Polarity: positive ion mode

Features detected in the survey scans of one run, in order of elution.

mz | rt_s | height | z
247.124 | 177 | 3.6e1 | -
320.123 | 177 | 3.1e1 | -
111.025 | 177 | 1.7e1 | -
321.120 | 177 | 1.3e1 | -
328.173 | 177 | 2.0e1 | -
168.063 | 178 | 2.9e1 | -
158.963 | 182 | 7.2e1 | -
113.968 | 183 | 5.4e1 | -
130.970 | 183 | 4.6e1 | -
253.110 | 186 | 5.3e1 | -
229.151 | 187 | 7.9e1 | -
186.954 | 187 | 2.4e1 | -
302.191 | 187 | 1.8e1 | -
157.086 | 188 | 2.7e1 | -
114.980 | 190 | 1.3e1 | -
110.020 | 193 | 1.3e1 | -
146.060 | 193 | 3.9e1 | -
209.096 | 194 | 1.6e1 | -
411.064 | 194 | 7.1e1 | -
140.052 | 195 | 2.3e1 | -
237.117 | 196 | 4.6e1 | -
111.988 | 197 | 1.8e1 | -
141.962 | 197 | 3.2e1 | -
158.962 | 198 | 8.0e1 | -
727.150 | 198 | 2.6e1 | -
441.080 | 200 | 3.5e1 | -
130.973 | 201 | 3.3e1 | -
265.147 | 201 | 6.1e1 | -
259.104 | 204 | 2.6e1 | -
341.128 | 206 | 2.8e1 | -
141.959 | 208 | 3.5e1 | -
147.047 | 208 | 4.0e1 | -
316.191 | 209 | 2.9e1 | -
381.101 | 209 | 2.0e1 | -
111.987 | 209 | 1.3e1 | -
259.096 | 213 | 3.3e1 | -
186.958 | 214 | 2.3e1 | -
130.162 | 214 | 1.3e1 | -
457.079 | 214 | 6.2e1 | -
117.094 | 214 | 3.3e1 | -
743.148 | 215 | 3.4e1 | -
293.102 | 216 | 2.3e1 | -
114.973 | 216 | 1.2e1 | -
295.115 | 217 | 4.6e1 | -
634.024 | 217 | 4.0e1 | -
605.087 | 217 | 1.6e1 | -
1215.101 | 218 | 7.0e1 | -
635.032 | 218 | 3.8e1 | -
681.009 | 218 | 3.2e1 | -
130.162 | 219 | 3.4e1 | -
158.963 | 220 | 7.7e1 | 1
391.084 | 220 | 3.1e1 | -
457.084 | 220 | 1.8e1 | -
382.223 | 220 | 1.5e1 | -
728.153 | 221 | 1.5e1 | -
411.175 | 221 | 4.2e1 | -
449.078 | 221 | 2.5e1 | -
130.971 | 222 | 4.8e1 | -
317.198 | 222 | 1.5e1 | -
263.127 | 223 | 2.4e1 | -
147.043 | 224 | 3.3e1 | -
437.167 | 224 | 4.2e1 | -
128.956 | 226 | 4.3e1 | -
668.293 | 226 | 2.9e1 | -
111.021 | 226 | 2.9e1 | -
186.963 | 228 | 1.8e1 | -
111.988 | 228 | 1.7e1 | -
451.103 | 228 | 3.0e1 | -
159.110 | 229 | 1.4e1 | -
1183.167 | 229 | 6.9e1 | -
608.055 | 229 | 5.5e1 | -
318.188 | 229 | 2.5e1 | -
605.089 | 229 | 2.4e1 | -
583.502 | 230 | 5.0e1 | -
436.154 | 230 | 1.6e1 | -
680.017 | 230 | 4.7e1 | -
407.151 | 230 | 4.4e1 | -
925.068 | 230 | 1.5e1 | -
111.024 | 231 | 3.0e1 | -
141.963 | 231 | 2.5e1 | -
186.957 | 231 | 2.4e1 | -
635.032 | 232 | 4.8e1 | -
933.168 | 232 | 2.1e1 | -
158.961 | 232 | 6.2e1 | -
607.559 | 232 | 3.3e1 | -
609.056 | 232 | 3.2e1 | -
410.160 | 232 | 2.4e1 | -
634.011 | 233 | 7.7e1 | -
1741.261 | 233 | 3.8e1 | 1
608.562 | 233 | 3.7e1 | -
288.183 | 233 | 1.9e1 | -
259.107 | 233 | 1.6e1 | -
422.135 | 234 | 7.4e1 | -
407.150 | 234 | 3.1e1 | -
599.562 | 234 | 2.4e1 | -
463.150 | 235 | 5.8e1 | -
1229.140 | 236 | 5.9e1 | -
723.023 | 236 | 5.7e1 | -
627.108 | 236 | 5.4e1 | -
666.037 | 237 | 6.0e1 | -
645.098 | 237 | 2.3e1 | -
153.129 | 237 | 2.2e1 | -
333.026 | 238 | 2.3e1 | -
158.963 | 239 | 6.3e1 | -
727.156 | 239 | 5.6e1 | -
291.162 | 240 | 7.6e1 | -
113.968 | 240 | 4.8e1 | -
207.137 | 241 | 2.1e1 | -
158.965 | 242 | 7.9e1 | -
411.171 | 242 | 4.4e1 | -
191.141 | 242 | 3.0e1 | -
263.135 | 242 | 2.1e1 | -
227.159 | 242 | 1.8e1 | -
574.252 | 242 | 1.4e1 | -
338.052 | 243 | 3.1e1 | -
141.964 | 243 | 2.7e1 | -
583.098 | 243 | 2.5e1 | -
272.101 | 243 | 4.9e1 | -
416.204 | 243 | 2.6e1 | -
661.260 | 243 | 2.5e1 | -
111.022 | 244 | 2.3e1 | -
596.122 | 244 | 2.8e1 | -
568.936 | 244 | 2.6e1 | -
158.961 | 245 | 6.8e1 | -
1152.188 | 245 | 3.7e1 | -
330.534 | 245 | 1.6e1 | -
548.114 | 245 | 5.3e1 | -
1183.114 | 245 | 4.1e1 | -
957.078 | 246 | 4.2e1 | -
445.092 | 246 | 1.6e1 | -
342.057 | 247 | 4.6e1 | -
788.158 | 247 | 4.2e1 | -
612.122 | 247 | 5.8e1 | -
361.031 | 247 | 5.6e1 | -
293.054 | 247 | 5.3e1 | -
1037.079 | 247 | 3.0e1 | -
322.162 | 248 | 4.7e1 | -
130.972 | 248 | 3.1e1 | -
883.345 | 249 | 4.4e1 | 2
151.041 | 250 | 6.7e1 | -
589.234 | 250 | 4.5e1 | -
691.255 | 250 | 1.9e1 | -
911.342 | 250 | 1.4e1 | -
774.127 | 250 | 5.0e1 | -
603.067 | 250 | 4.9e1 | -
141.057 | 250 | 2.7e1 | -
141.959 | 250 | 2.4e1 | -
593.079 | 251 | 4.1e1 | -
1153.174 | 251 | 3.8e1 | -
592.067 | 251 | 6.0e1 | -
664.022 | 251 | 5.7e1 | -
1131.190 | 251 | 3.4e1 | -
1167.151 | 251 | 2.3e1 | -
620.032 | 251 | 2.2e1 | -
591.562 | 252 | 3.1e1 | -
1746.205 | 252 | 3.1e1 | -
141.964 | 252 | 2.9e1 | -
330.531 | 252 | 2.0e1 | -
155.072 | 253 | 1.9e1 | -
159.107 | 253 | 3.2e1 | -
314.052 | 253 | 1.6e1 | -
481.228 | 254 | 2.2e1 | -
112.019 | 254 | 1.2e1 | -
757.151 | 254 | 4.4e1 | -
656.133 | 254 | 4.2e1 | -
597.121 | 254 | 3.8e1 | -
177.053 | 254 | 2.7e1 | -
373.228 | 254 | 1.5e1 | -
128.952 | 255 | 3.4e1 | -
111.023 | 256 | 2.7e1 | -
168.064 | 257 | 4.3e1 | -
169.050 | 257 | 1.8e1 | -
111.983 | 257 | 1.5e1 | -
596.368 | 258 | 7.6e1 | -
528.998 | 258 | 3.7e1 | -
1214.182 | 258 | 2.8e1 | -
1247.111 | 258 | 2.7e1 | -
1189.207 | 259 | 7.9e1 | -
1837.227 | 259 | 7.5e1 | 1
595.699 | 259 | 6.4e1 | -
945.578 | 259 | 1.6e1 | -
594.751 | 259 | 5.8e1 | -
738.007 | 259 | 2.1e1 | -
634.080 | 259 | 1.4e1 | -
633.068 | 260 | 4.3e1 | -
619.086 | 260 | 2.8e1 | -
536.188 | 260 | 2.0e1 | -
339.061 | 260 | 4.8e1 | -
611.123 | 261 | 4.7e1 | -
113.966 | 261 | 4.3e1 | -
593.100 | 261 | 2.7e1 | -
128.953 | 262 | 4.5e1 | -
579.127 | 263 | 2.6e1 | -
742.145 | 263 | 3.3e1 | -
186.954 | 264 | 2.7e1 | -
612.116 | 264 | 1.6e1 | -
811.051 | 264 | 7.3e1 | -
197.080 | 264 | 6.4e1 | -
597.124 | 264 | 6.3e1 | -
780.109 | 264 | 4.8e1 | -
